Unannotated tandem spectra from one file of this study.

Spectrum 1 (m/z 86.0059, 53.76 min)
- above 20% of base peak: 86.006
- below 20%: 58.995
